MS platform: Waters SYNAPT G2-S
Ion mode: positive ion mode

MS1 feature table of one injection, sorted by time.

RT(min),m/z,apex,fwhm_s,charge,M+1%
10.23,191.105,3.3e2,62,-,-
10.23,174.939,3.0e2,119,-,-
10.23,289.126,2.0e2,78,-,-
10.30,377.303,4.9e2,20,-,-
10.30,164.108,2.5e2,32,-,-
10.30,273.132,2.4e2,55,-,-
10.30,217.082,2.2e2,59,-,-
10.30,130.159,2.0e2,51,-,-
10.36,843.747,6.6e2,31,-,-
10.36,488.871,3.3e2,20,-,-
10.36,216.125,3.1e2,75,-,-
10.36,161.108,3.1e2,138,-,-
10.36,349.181,2.1e2,40,-,-
10.36,145.106,1.8e2,36,-,-
10.44,524.359,1.7e3,23,-,-
10.44,343.132,1.5e3,24,-,-
10.44,126.078,2.9e2,31,-,-
10.44,127.087,2.5e2,24,-,-
10.44,249.182,2.5e2,36,-,-
10.44,411.118,2.4e2,36,-,-
10.44,150.092,2.1e2,75,-,-
10.44,165.139,2.1e2,83,-,-
10.44,389.250,1.9e2,75,-,-
10.44,436.856,1.9e2,44,-,-
10.44,254.117,1.8e2,20,-,-
10.44,275.161,1.7e2,39,-,-
10.44,303.145,1.5e2,32,-,-
10.44,321.206,1.5e2,28,-,-
10.50,327.099,2.7e2,20,-,-
10.50,229.107,2.7e2,44,-,-
10.50,283.227,2.3e2,55,-,-
10.50,469.325,1.8e2,15,-,-
10.55,185.115,8.6e2,278,-,-
10.55,379.113,6.8e2,20,-,-
10.55,149.023,3.6e2,32,-,-
10.55,702.866,3.3e2,48,-,-
10.55,262.113,3.0e2,67,-,-
10.55,235.167,2.4e2,95,-,-
10.55,310.913,1.8e2,28,-,-
10.55,183.096,1.7e2,78,-,-
10.63,421.237,4.5e2,43,-,-
10.63,227.126,3.7e2,143,-,-
10.63,164.144,3.2e2,177,-,-
10.63,191.129,3.1e2,138,-,-
10.63,111.067,1.7e2,75,-,-
10.63,381.111,1.6e2,20,-,-
10.63,151.048,1.5e2,24,-,-
10.63,815.707,1.2e2,44,-,-
10.69,553.381,1.3e3,16,2,57
10.69,291.157,3.2e2,142,-,-
10.69,312.258,2.7e2,83,-,-
10.69,269.136,2.4e2,36,-,-
10.69,232.170,2.2e2,119,-,-
10.69,275.165,1.9e2,67,-,-
10.69,287.150,1.8e2,47,-,-
10.69,283.151,1.2e2,24,-,-
10.76,308.205,1.6e2,43,-,-
10.82,166.098,6.1e2,132,-,-
10.82,184.113,2.0e2,63,-,-
10.82,293.137,1.9e2,31,-,-
10.90,582.400,1.3e3,16,-,-
10.90,245.136,4.7e2,39,-,-
10.90,136.076,2.4e2,32,-,-
10.90,153.114,2.3e2,36,-,-
10.90,298.242,2.2e2,34,-,-
10.90,221.111,1.7e2,31,-,-
10.90,233.117,1.4e2,47,-,-
10.96,176.118,4.1e2,28,-,-
10.96,329.230,2.8e2,36,-,-
10.96,200.237,2.4e2,125,-,-
10.96,203.129,2.4e2,42,-,-
10.96,405.172,2.3e2,28,-,-
10.96,624.849,2.3e2,63,-,-
10.96,173.108,1.5e2,88,-,-
10.96,838.788,1.5e2,23,-,-
11.01,457.270,1.0e3,20,1,35
11.01,379.915,2.8e2,28,-,-
11.01,295.190,1.7e2,20,-,-
11.01,272.191,1.7e2,24,-,-
11.01,313.211,1.4e2,39,-,-
11.01,356.282,1.2e2,23,-,-
11.09,255.124,3.1e2,52,-,-
11.09,133.077,3.0e2,155,-,-
11.09,234.894,2.2e2,31,-,-
11.09,311.123,1.9e2,39,-,-
11.09,473.344,1.8e2,31,-,-
11.09,159.092,1.6e2,52,-,-
11.15,138.103,9.2e2,139,-,-
11.15,139.098,5.0e2,16,-,-
11.15,293.209,3.1e2,32,-,-
11.15,274.169,3.0e2,59,-,-
11.15,329.156,2.6e2,47,-,-
11.15,359.207,2.4e2,16,-,-
11.15,329.227,2.1e2,36,-,-
11.15,304.299,2.1e2,44,-,-
11.15,168.112,1.9e2,31,-,-
11.15,179.118,1.5e2,71,-,-
11.22,352.897,9.7e2,119,-,-
11.22,611.925,4.4e2,28,-,-
11.22,147.093,3.1e2,36,-,-
11.22,252.874,2.4e2,44,-,-
11.22,152.083,2.3e2,80,-,-
11.22,178.097,2.1e2,67,-,-
11.22,128.082,1.7e2,31,-,-
11.22,176.082,1.3e2,63,-,-
11.28,354.894,3.1e2,67,-,-
11.28,295.151,2.2e2,102,-,-
11.28,273.130,2.1e2,67,-,-
11.28,284.910,2.0e2,36,-,-
11.28,206.190,1.8e2,32,-,-
11.36,455.312,5.6e2,15,-,-
11.36,190.098,1.8e2,42,-,-
11.36,245.078,1.7e2,63,-,-
11.36,412.855,1.6e2,36,-,-
11.36,249.109,1.5e2,24,-,-
11.42,187.095,6.2e2,94,-,-
11.42,289.179,3.0e2,24,-,-
11.42,139.124,2.8e2,102,-,-
11.42,338.106,2.4e2,47,-,-
11.42,120.082,2.3e2,91,-,-
11.42,263.127,2.3e2,42,-,-
11.42,149.071,1.9e2,31,-,-
11.42,277.180,1.8e2,31,-,-
11.47,684.204,1.5e3,20,-,-
11.47,685.203,1.3e3,23,1,68
11.47,367.153,6.0e2,20,-,-
11.47,706.132,4.8e2,15,-,-
11.47,124.076,2.5e2,63,-,-
11.47,299.183,2.1e2,39,-,-
11.47,174.104,2.0e2,138,-,-
11.47,688.199,1.6e2,20,-,-
11.55,685.198,1.0e3,28,-,-
11.55,640.444,6.2e2,24,-,-
11.55,844.746,6.0e2,28,-,-
11.55,201.111,4.1e2,70,-,-
11.55,199.095,3.7e2,52,-,-
11.55,493.123,3.2e2,36,-,-
11.55,219.109,2.6e2,71,-,-
11.55,415.105,2.1e2,32,-,-
11.55,200.862,1.6e2,28,-,-
11.55,287.087,1.4e2,44,-,-
11.55,267.156,1.4e2,47,-,-
11.61,373.120,7.2e2,31,-,-
11.61,425.134,7.0e2,24,-,-
11.61,269.137,2.3e2,55,-,-
11.61,298.244,2.1e2,39,-,-
11.61,180.103,1.9e2,31,-,-
11.61,102.128,1.8e2,60,-,-
11.61,280.096,1.5e2,51,-,-
11.68,192.139,4.3e2,60,-,-
11.68,341.269,4.1e2,23,-,-
11.68,153.103,3.1e2,122,-,-
11.68,172.101,2.5e2,36,-,-
11.68,457.348,2.5e2,47,-,-
11.68,368.871,2.2e2,91,-,-
11.74,249.146,2.9e2,47,-,-
11.74,249.182,2.1e2,28,-,-
11.74,436.861,1.6e2,40,-,-
11.74,100.076,1.6e2,40,-,-
11.82,469.329,1.1e3,20,-,-
11.82,771.612,3.8e2,28,-,-
11.82,283.224,3.6e2,28,-,-
11.82,309.206,3.3e2,36,-,-
11.82,447.905,3.2e2,55,-,-
11.82,772.613,3.1e2,44,-,-
11.82,175.098,3.0e2,78,-,-
11.82,134.098,3.0e2,24,-,-
11.82,148.113,2.6e2,91,-,-
11.82,172.112,2.5e2,55,-,-
11.82,331.225,2.4e2,67,-,-
11.82,126.086,2.4e2,59,-,-
11.82,550.629,2.4e2,83,-,-
11.82,163.125,2.2e2,52,-,-
11.82,368.426,1.9e2,99,-,-
11.82,303.142,1.7e2,55,-,-
11.88,669.467,5.8e2,16,-,-
11.88,109.077,5.6e2,278,-,-
11.88,207.110,5.0e2,119,-,-
11.88,152.119,4.5e2,55,-,-
11.88,224.030,4.1e2,62,-,-
11.88,135.092,2.4e2,107,-,-
11.88,190.109,2.3e2,60,-,-
11.88,309.128,1.6e2,31,-,-
11.88,214.254,1.6e2,59,-,-
11.93,355.153,7.8e2,24,-,-
11.93,393.294,4.3e2,36,-,-
11.93,108.082,4.2e2,182,-,-
11.93,167.119,2.7e2,32,-,-
11.93,134.072,2.6e2,119,-,-
11.93,257.099,2.3e2,47,-,-
11.93,203.066,1.9e2,42,-,-
11.93,349.183,1.8e2,67,-,-
11.93,206.893,1.8e2,47,-,-
11.93,310.836,1.6e2,51,-,-
11.93,199.126,1.5e2,31,-,-
12.01,111.092,5.8e2,119,-,-
12.01,144.082,4.5e2,79,-,-
12.01,758.219,3.9e2,42,1,73
12.01,259.153,2.4e2,24,-,-
12.01,127.088,2.1e2,55,-,-
12.01,241.106,2.0e2,67,-,-
12.01,429.241,1.7e2,28,-,-
12.01,277.142,1.5e2,20,-,-
12.07,150.103,6.3e2,47,-,-
12.07,352.899,4.3e2,32,-,-
12.07,211.094,2.6e2,71,-,-
12.07,194.129,2.4e2,40,-,-
12.07,703.548,2.4e2,67,-,-
12.07,156.081,2.2e2,67,-,-
12.07,181.108,2.2e2,24,-,-
12.07,192.112,1.6e2,70,-,-
12.14,259.914,1.7e2,55,-,-
12.20,137.108,8.6e2,78,-,-
12.20,843.752,5.6e2,20,-,-
12.20,130.160,2.8e2,91,-,-
12.20,289.126,2.4e2,79,-,-
12.20,118.066,1.8e2,110,-,-
12.20,291.872,1.8e2,28,-,-
12.28,350.256,3.6e2,62,-,-
12.28,159.101,2.8e2,75,-,-
12.28,745.593,2.7e2,75,-,-
12.28,126.087,2.5e2,52,-,-
12.28,698.485,2.3e2,20,-,-
12.28,208.133,2.3e2,47,-,-
12.28,203.130,2.3e2,44,-,-
12.28,190.098,2.3e2,34,-,-
12.28,304.300,2.2e2,91,-,-
12.28,689.535,2.1e2,39,-,-
12.28,195.123,2.0e2,42,-,-
12.28,316.181,1.7e2,23,-,-
12.28,180.100,1.5e2,32,-,-
12.34,110.072,6.8e2,135,-,-
12.34,220.111,3.4e2,75,-,-
12.34,327.250,2.5e2,32,-,-
12.34,173.107,2.5e2,28,-,-
12.34,243.085,2.3e2,47,-,-
12.34,273.134,2.0e2,75,-,-
12.34,375.251,1.8e2,88,-,-
12.34,301.900,1.3e2,40,-,-
12.39,467.205,1.2e3,20,-,-
12.39,125.091,6.5e2,122,-,-
12.39,125.071,5.0e2,79,-,-
12.39,325.273,4.1e2,55,-,-
12.39,258.140,3.3e2,47,-,-
12.39,302.146,3.3e2,48,-,-
12.39,329.195,2.7e2,146,-,-
12.39,178.159,2.7e2,20,-,-
12.39,282.225,2.0e2,39,-,-
12.39,192.115,1.6e2,28,-,-
12.47,161.019,2.7e2,39,-,-
12.47,258.280,2.6e2,32,-,-
12.47,369.886,2.4e2,44,-,-
12.47,185.890,2.4e2,91,-,-
12.47,259.918,2.1e2,28,-,-
12.53,399.181,7.7e2,21,-,-
12.53,259.116,5.0e2,83,-,-
12.53,343.171,3.4e2,63,-,-
12.53,273.130,3.1e2,52,-,-
12.53,298.241,2.7e2,23,-,-
12.53,127.087,2.6e2,52,-,-
12.53,410.857,2.6e2,52,-,-
12.53,184.981,2.1e2,60,-,-
12.53,122.072,1.7e2,127,-,-
12.53,178.099,1.7e2,67,-,-
12.53,166.135,1.6e2,63,-,-
12.53,204.114,1.3e2,51,-,-
12.61,439.150,6.8e2,20,-,-
12.61,317.135,5.6e2,67,-,-
12.61,336.129,4.8e2,32,-,-
12.61,236.165,2.8e2,47,-,-
12.61,175.124,2.6e2,52,-,-
12.61,103.076,2.5e2,170,-,-
12.61,427.847,2.1e2,24,-,-
12.61,194.129,1.8e2,28,-,-
12.61,302.165,1.5e2,24,-,-
12.66,387.138,5.6e2,23,-,-
12.66,175.133,5.2e2,67,-,-
12.66,235.131,5.0e2,20,-,-
12.66,150.128,4.4e2,67,-,-
12.66,167.080,3.8e2,71,-,-
12.66,456.141,3.6e2,28,-,-
12.66,126.078,3.3e2,71,-,-
12.66,429.122,3.1e2,20,-,-
12.66,361.243,2.8e2,43,-,-
12.66,207.098,2.7e2,110,-,-
12.66,374.304,1.7e2,34,-,-
12.74,271.154,5.9e2,39,-,-
12.74,123.941,5.9e2,70,-,-
12.74,309.168,3.2e2,28,-,-
12.74,153.115,3.2e2,20,-,-
12.74,337.235,3.0e2,39,-,-
12.74,166.109,2.7e2,67,-,-
12.74,195.123,2.6e2,36,-,-
12.74,338.109,2.6e2,36,-,-
12.74,257.102,2.4e2,40,-,-
12.74,237.110,2.1e2,71,-,-
12.74,361.152,1.7e2,40,-,-
12.74,159.092,1.5e2,36,-,-
12.80,354.284,5.6e2,83,-,-
12.80,225.111,3.7e2,51,-,-
12.80,550.625,3.2e2,36,-,-
12.80,227.127,3.0e2,125,-,-
12.80,175.084,2.9e2,79,-,-
12.80,180.103,2.5e2,44,-,-
12.85,123.092,1.4e3,122,-,-
12.85,339.157,1.0e3,28,-,-
12.85,174.083,8.6e2,62,-,-
12.85,844.742,7.5e2,119,-,-
12.85,194.120,3.8e2,47,-,-
12.85,165.140,2.6e2,44,-,-
12.85,141.103,1.7e2,28,-,-
12.93,158.097,8.6e2,106,-,-
12.93,221.076,2.8e2,52,-,-
12.93,152.083,2.6e2,98,-,-
12.93,281.135,1.8e2,28,-,-
12.93,787.674,1.6e2,40,-,-
12.99,263.126,2.8e2,28,-,-
12.99,815.702,2.3e2,31,-,-
12.99,685.208,1.9e2,28,-,-
12.99,247.105,1.5e2,36,-,-
13.07,443.208,5.2e2,21,-,-
13.07,293.175,4.1e2,39,-,-
13.07,269.137,2.8e2,36,-,-
13.07,221.115,2.4e2,39,-,-
13.07,136.076,2.0e2,104,-,-
13.07,178.159,2.0e2,28,-,-
13.07,168.114,1.5e2,16,-,-
13.12,675.514,2.1e2,31,-,-
13.12,214.112,2.0e2,36,-,-
13.12,179.129,1.6e2,32,-,-
13.20,243.120,9.6e2,86,-,-
13.20,393.298,6.4e2,75,-,-
13.20,289.155,5.7e2,31,-,-
13.20,385.291,5.6e2,15,-,-
13.20,242.847,4.0e2,51,-,-
13.20,229.104,3.2e2,62,-,-
13.20,307.152,3.1e2,52,-,-
13.20,263.161,3.0e2,71,-,-
13.20,259.153,2.9e2,47,-,-
13.20,175.035,2.0e2,127,-,-
13.20,611.186,1.8e2,36,-,-
13.26,243.942,2.2e3,12,-,-
13.26,125.083,2.1e3,249,-,-
13.26,487.231,1.5e3,12,-,-
13.26,165.114,1.4e3,31,-,-
13.26,201.074,1.3e3,127,-,-
13.26,213.146,1.1e3,253,-,-
13.26,128.144,9.5e2,12,-,-
13.26,271.189,9.1e2,20,-,-
13.26,135.004,8.1e2,60,-,-
13.26,216.129,6.3e2,28,-,-
13.26,355.283,5.9e2,15,-,-
13.26,187.095,5.9e2,39,-,-
13.26,311.126,5.3e2,15,-,-
13.26,273.095,5.3e2,43,-,-
13.26,325.268,3.9e2,28,-,-
13.26,165.102,3.6e2,20,-,-
13.26,429.842,3.2e2,12,-,-
13.26,182.191,3.1e2,12,-,-
13.26,151.086,2.7e2,31,-,-
13.26,172.113,2.1e2,64,-,-
13.31,110.072,1.9e3,23,-,-
13.31,213.111,1.9e3,48,-,-
13.31,194.118,1.6e3,15,-,-
13.31,148.087,1.4e3,111,-,-
13.31,106.951,1.3e3,15,-,-
13.31,162.104,1.1e3,48,-,-
13.31,252.877,1.1e3,20,-,-
13.31,166.098,1.0e3,36,-,-
13.31,234.894,7.1e2,25,-,-
13.31,400.827,5.0e2,15,-,-
13.31,844.750,4.8e2,33,-,-
13.31,107.061,4.3e2,75,-,-
13.31,827.720,3.2e2,28,-,-
13.31,350.254,2.3e2,64,-,-
13.40,247.167,2.3e3,20,-,-
13.40,105.955,9.8e2,48,-,-
13.40,146.981,7.3e2,28,-,-
13.45,121.958,1.6e3,16,-,-
13.45,156.891,1.4e3,20,-,-
13.45,242.879,1.2e3,12,-,-
13.45,144.983,1.0e3,36,-,-
13.45,137.965,9.0e2,23,-,-
13.45,134.943,8.6e2,28,-,-
13.45,197.917,6.5e2,16,-,-
13.45,290.075,3.4e2,40,-,-
13.53,122.964,1.2e3,16,-,-
13.53,109.970,9.2e2,20,-,-
13.53,133.064,7.8e2,28,-,-
13.53,279.092,7.3e2,56,-,-
13.59,114.067,8.4e2,36,-,-
13.59,193.930,6.7e2,23,-,-
13.59,112.979,3.1e2,47,-,-
13.67,104.009,4.6e2,28,-,-
13.67,177.958,4.3e2,20,-,-
13.67,194.006,3.1e2,47,-,-
13.73,230.890,1.5e3,36,-,-
13.73,166.959,7.1e2,60,-,-
13.73,241.883,2.6e2,24,-,-
13.78,141.959,2.2e3,52,-,-
